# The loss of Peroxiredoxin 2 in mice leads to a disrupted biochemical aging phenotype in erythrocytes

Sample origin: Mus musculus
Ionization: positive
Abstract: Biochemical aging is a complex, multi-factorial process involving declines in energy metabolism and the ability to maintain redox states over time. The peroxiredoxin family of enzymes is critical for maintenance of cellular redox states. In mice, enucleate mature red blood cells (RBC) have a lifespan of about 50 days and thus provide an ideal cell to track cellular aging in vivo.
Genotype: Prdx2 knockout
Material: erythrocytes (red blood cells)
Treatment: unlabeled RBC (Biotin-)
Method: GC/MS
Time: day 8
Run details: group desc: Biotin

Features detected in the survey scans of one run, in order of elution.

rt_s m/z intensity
983 343.2 1.6e5
983 328.1 7.8e4
983 401.0 7.6e4
983 204.0 7.3e4
983 206.3 4.0e5
983 119.1 1.0e5
983 96.9 9.1e4
984 129.1 1.3e5
984 177.2 8.2e4
984 135.0 1.2e5
984 280.2 1.5e5
984 178.2 8.5e4
984 503.3 7.1e4
985 430.2 9.5e4
985 189.2 7.9e4
985 131.2 9.3e4
985 96.5 1.6e5
986 116.9 8.4e4
986 399.2 8.3e4
986 219.2 7.4e4
986 354.7 1.4e5
986 194.2 8.1e4
987 280.6 2.2e5
987 179.1 7.4e4
987 355.1 1.9e5
987 202.8 8.8e4
987 117.0 8.7e4
988 197.2 8.0e4
988 325.8 8.0e4
988 251.1 1.1e5
988 431.1 7.2e4
988 95.7 1.2e5
988 177.0 1.1e5
988 96.5 1.0e5
988 340.2 9.5e4
988 195.1 9.2e4
988 72.3 2.7e5
988 430.1 1.1e5
988 146.4 1.1e5
989 279.1 7.0e4
989 269.2 8.4e4
989 401.0 7.3e4
989 354.7 1.2e5
989 266.2 8.9e4
990 96.1 2.6e5
990 343.1 1.5e5
990 279.4 7.9e4
990 206.0 2.0e5
990 132.2 9.0e4
990 134.1 8.7e4
991 402.0 7.4e4
991 280.5 2.1e5
991 269.3 7.7e4
991 59.3 7.7e4
992 146.3 1.0e5
992 204.2 7.6e4
992 251.2 7.1e4
992 326.5 8.7e4
992 71.7 8.3e4
992 131.0 7.2e4
993 326.1 9.2e4
993 222.2 7.0e4
993 205.2 1.7e5
993 356.1 8.3e4
993 429.1 2.2e5
993 266.2 9.2e4
993 59.1 7.2e4
993 340.5 1.1e5
993 179.1 7.8e4
994 190.7 1.7e5
994 415.1 1.3e5
995 145.2 8.8e4
995 253.1 8.1e4
995 266.3 8.6e4
995 279.1 8.3e4
995 430.2 8.0e4
995 95.8 1.9e5
995 340.1 1.1e5
996 251.1 8.1e4
996 132.6 1.4e5
996 55.1 7.9e4
996 163.0 8.5e4
996 146.1 7.1e4
996 149.1 9.6e4
996 328.0 8.0e4
997 283.4 1.4e5
997 357.2 9.6e4
997 268.1 9.0e4
997 118.3 8.3e4
998 72.4 2.0e5
998 192.2 1.5e5
998 147.9 8.3e4
998 204.1 9.5e4
999 133.1 2.4e5
999 197.1 7.9e4
999 134.9 7.6e4
999 340.3 1.1e5
1000 146.2 1.2e5
1000 96.6 1.4e5
1000 148.2 1.2e5
1000 431.3 8.3e4
1000 75.2 1.7e5
1001 96.0 2.9e5
1001 324.3 9.8e4
1001 344.1 7.6e4
1001 325.0 2.0e5
1001 59.1 1.0e5
1001 328.3 8.0e4
1001 203.0 8.5e4
1002 343.0 2.0e5
1002 132.1 8.7e4
1002 356.2 7.3e4
1002 280.0 8.6e4
1002 131.3 7.5e4
1003 97.0 7.2e4
1003 279.6 1.0e5
1003 264.9 1.1e5
1003 430.2 1.1e5
1003 119.0 9.5e4
1004 280.5 2.0e5
1004 328.0 8.0e4
1004 339.7 8.1e4
1004 239.1 7.2e4
1004 192.2 1.3e5
1005 279.1 9.8e4
1005 343.3 7.3e4
1005 194.1 1.1e5
1005 195.1 7.2e4
1005 354.6 8.3e4
1006 340.3 9.2e4
1006 146.1 8.0e4
1006 165.1 7.3e4
1006 206.2 3.5e5
1006 205.3 2.0e5
1006 204.6 1.2e5
1007 204.0 1.1e5
1007 77.0 8.7e4
1007 279.2 7.6e4
1007 264.9 8.3e4
1007 220.3 7.9e4
1007 222.1 7.5e4
1007 205.8 2.4e5
1007 117.1 7.3e4
1008 59.2 7.4e4
1008 278.8 7.0e4
1008 253.1 8.1e4
1009 135.1 1.0e5
1009 325.9 9.0e4
1009 431.1 8.7e4
1009 162.9 9.2e4
1009 283.4 7.8e4
1009 401.1 7.3e4
1010 146.6 2.1e5
1010 221.2 1.9e5
1010 59.0 9.9e4
1010 267.0 2.3e5
1010 339.3 1.1e5
1010 194.4 7.2e4
1010 72.0 1.9e5
1010 222.2 8.1e4
1011 210.1 8.4e4
1011 206.2 3.0e5
1011 269.1 7.8e4
1011 264.7 7.3e4
1011 283.1 2.4e5
1011 96.7 8.3e4
1011 431.1 8.2e4
1012 149.2 1.1e5
1012 221.2 1.9e5
1012 204.2 8.9e4
1012 134.3 7.7e4
1012 190.2 8.6e4
1013 132.6 9.3e4
1013 268.0 8.7e4
1013 279.5 7.0e4
1013 146.2 1.1e5
1013 340.2 8.2e4
1013 95.4 7.2e4
1013 252.8 7.0e4
1014 206.2 2.6e5
1014 326.3 7.8e4
1014 280.0 1.3e5
1014 356.2 8.6e4
1014 328.3 7.9e4
1015 205.3 1.6e5
1015 148.1 1.3e5
1015 266.1 8.7e4
1015 96.4 1.7e5
1015 146.6 1.3e5
1015 324.3 7.6e4
1016 279.2 7.2e4
1016 72.1 1.1e5
1016 131.1 7.7e4
1016 121.2 7.2e4
1016 415.2 9.6e4
1017 205.8 2.2e5
1017 414.8 1.2e5
1017 280.3 1.4e5
1017 132.2 7.7e4
1017 489.2 7.4e4
